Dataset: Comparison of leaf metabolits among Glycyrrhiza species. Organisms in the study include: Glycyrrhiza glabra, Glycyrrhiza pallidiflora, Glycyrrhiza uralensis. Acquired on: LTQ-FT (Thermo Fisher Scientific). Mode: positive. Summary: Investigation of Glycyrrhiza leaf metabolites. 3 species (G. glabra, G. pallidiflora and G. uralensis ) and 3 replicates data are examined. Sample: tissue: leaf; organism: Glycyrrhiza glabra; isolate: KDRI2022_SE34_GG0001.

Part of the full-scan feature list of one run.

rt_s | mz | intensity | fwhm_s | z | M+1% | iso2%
420 | 624.235 | 7.5e4 | 8 | - | - | -
422 | 316.160 | 1.2e5 | 8 | - | - | -
422 | 321.116 | 7.0e4 | 14 | - | - | -
422 | 662.185 | 6.1e4 | 8 | - | - | -
422 | 374.166 | 6.1e4 | 11 | - | - | -
422 | 607.209 | 4.2e4 | 8 | - | - | -
422 | 299.134 | 2.8e4 | 8 | - | - | -
422 | 645.188 | 2.7e4 | 9 | - | - | -
424 | 291.130 | 8.9e4 | 9 | - | - | -
424 | 610.256 | 6.7e4 | 6 | - | - | -
424 | 435.075 | 6.2e4 | 7 | - | - | -
424 | 617.227 | 4.4e4 | 7 | - | - | -
424 | 664.117 | 3.5e4 | 9 | - | - | -
424 | 314.142 | 3.5e4 | 7 | - | - | -
426 | 319.100 | 1.3e5 | 7 | - | - | -
426 | 782.257 | 7.6e4 | 9 | - | - | -
426 | 314.138 | 5.0e4 | 7 | - | - | -
426 | 345.079 | 4.8e4 | 9 | - | - | -
426 | 254.124 | 4.1e4 | 7 | - | - | -
426 | 335.074 | 3.4e4 | 7 | - | - | -
426 | 259.079 | 3.1e4 | 7 | - | - | -
426 | 319.093 | 3.0e4 | 7 | - | - | -
426 | 787.212 | 2.6e4 | 7 | - | - | -
428 | 256.139 | 2.9e4 | 7 | - | - | -
429 | 261.095 | 3.5e4 | 8 | - | - | -
429 | 363.126 | 2.6e4 | 5 | - | - | -
429 | 377.042 | 2.4e4 | 10 | - | - | -
432 | 641.191 | 1.2e5 | 14 | - | - | -
432 | 321.099 | 7.9e4 | 11 | 2 | 24 | -
432 | 380.032 | 3.1e4 | 8 | - | - | -
435 | 287.197 | 5.5e4 | 9 | - | - | -
438 | 235.180 | 6.6e4 | 24 | - | - | -
438 | 235.177 | 3.2e4 | 25 | - | - | -
441 | 380.032 | 3.9e4 | 10 | - | - | -
444 | 309.998 | 3.7e4 | 10 | - | - | -
449 | 235.181 | 6.9e4 | 69 | 1 | 17 | -
449 | 376.029 | 3.5e4 | 72 | 1 | 18 | 81
450 | 380.032 | 4.8e4 | 20 | - | - | -
450 | 1123.679 | 4.5e4 | 66 | 1 | 70 | -
452 | 235.177 | 3.4e4 | 37 | 1 | 14 | -
453 | 376.035 | 2.6e4 | 139 | - | - | -
455 | 309.998 | 3.9e4 | 17 | 1 | 14 | 40
456 | 205.082 | 2.6e4 | 19 | - | - | -
463 | 308.001 | 5.3e4 | 39 | - | - | -
471 | 235.181 | 5.5e4 | 6 | - | - | -
472 | 309.998 | 3.5e4 | 9 | - | - | -
479 | 407.043 | 2.8e4 | 7 | - | - | -
481 | 380.032 | 4.0e4 | 16 | - | - | -
482 | 617.088 | 3.7e4 | 25 | 1 | 20 | -
485 | 380.032 | 3.7e4 | 10 | - | - | -
485 | 215.016 | 2.6e4 | 39 | - | - | -
487 | 308.001 | 4.6e4 | 19 | 1 | 13 | 90
490 | 235.181 | 4.6e4 | 6 | - | - | -
493 | 407.043 | 5.8e4 | 25 | 1 | 13 | -
493 | 429.025 | 3.1e4 | 33 | - | - | -
494 | 615.036 | 9.0e4 | 33 | 1 | 19 | -
499 | 235.181 | 5.0e4 | 6 | - | - | -
499 | 807.064 | 3.0e4 | 25 | 1 | 27 | -
503 | 376.029 | 2.9e4 | 111 | 1 | 21 | -
503 | 377.042 | 2.4e4 | 23 | 1 | 12 | -
506 | 309.999 | 3.0e4 | 7 | 1 | 21 | -
508 | 423.008 | 2.5e4 | 17 | - | - | -
509 | 235.181 | 6.5e4 | 25 | - | - | -
518 | 309.999 | 3.1e4 | 11 | - | - | -
530 | 235.181 | 5.6e4 | 7 | - | - | -
535 | 376.038 | 1.3e5 | 50 | 1 | 1 | -
535 | 235.181 | 5.8e4 | 13 | - | - | -
535 | 380.032 | 3.3e4 | 22 | - | - | -
550 | 235.181 | 5.2e4 | 16 | - | - | -
558 | 380.032 | 3.6e4 | 15 | - | - | -
558 | 377.042 | 2.5e4 | 20 | - | - | -
562 | 235.181 | 4.6e4 | 9 | - | - | -
564 | 376.038 | 9.7e4 | 17 | - | - | -
573 | 380.032 | 2.7e4 | 6 | 1 | 25 | -
578 | 380.032 | 3.0e4 | 15 | 1 | 23 | -
582 | 321.116 | 7.4e4 | 5 | - | - | -
582 | 316.160 | 6.4e4 | 6 | - | - | -
582 | 374.166 | 3.4e4 | 5 | - | - | -
584 | 617.227 | 5.9e4 | 4 | - | - | -
584 | 612.272 | 2.6e4 | 11 | - | - | -
585 | 319.100 | 1.2e5 | 11 | 1 | 11 | 11
585 | 615.211 | 8.5e4 | 8 | 1 | 23 | -
585 | 511.127 | 7.2e4 | 6 | 1 | 22 | -
585 | 610.256 | 5.1e4 | 6 | 1 | 27 | -
585 | 314.138 | 3.4e4 | 6 | - | - | -
587 | 453.122 | 5.0e4 | 6 | - | - | -
587 | 615.036 | 3.8e4 | 6 | - | - | -
587 | 557.205 | 3.1e4 | 9 | - | - | -
587 | 319.093 | 2.8e4 | 6 | 1 | 15 | -
587 | 527.092 | 2.6e4 | 8 | - | - | -
588 | 261.095 | 4.5e4 | 6 | - | - | -
588 | 661.114 | 3.7e4 | 8 | - | - | -
588 | 256.139 | 3.6e4 | 9 | - | - | -
588 | 308.002 | 2.7e4 | 14 | - | - | -
590 | 287.197 | 2.6e4 | 6 | - | - | -
595 | 380.032 | 3.2e4 | 16 | 1 | 24 | -
596 | 309.998 | 3.1e4 | 32 | 1 | 17 | -
599 | 235.181 | 5.9e4 | 65 | 1 | 23 | -
602 | 309.998 | 2.7e4 | 10 | - | - | -
608 | 308.002 | 2.9e4 | 6 | - | - | -
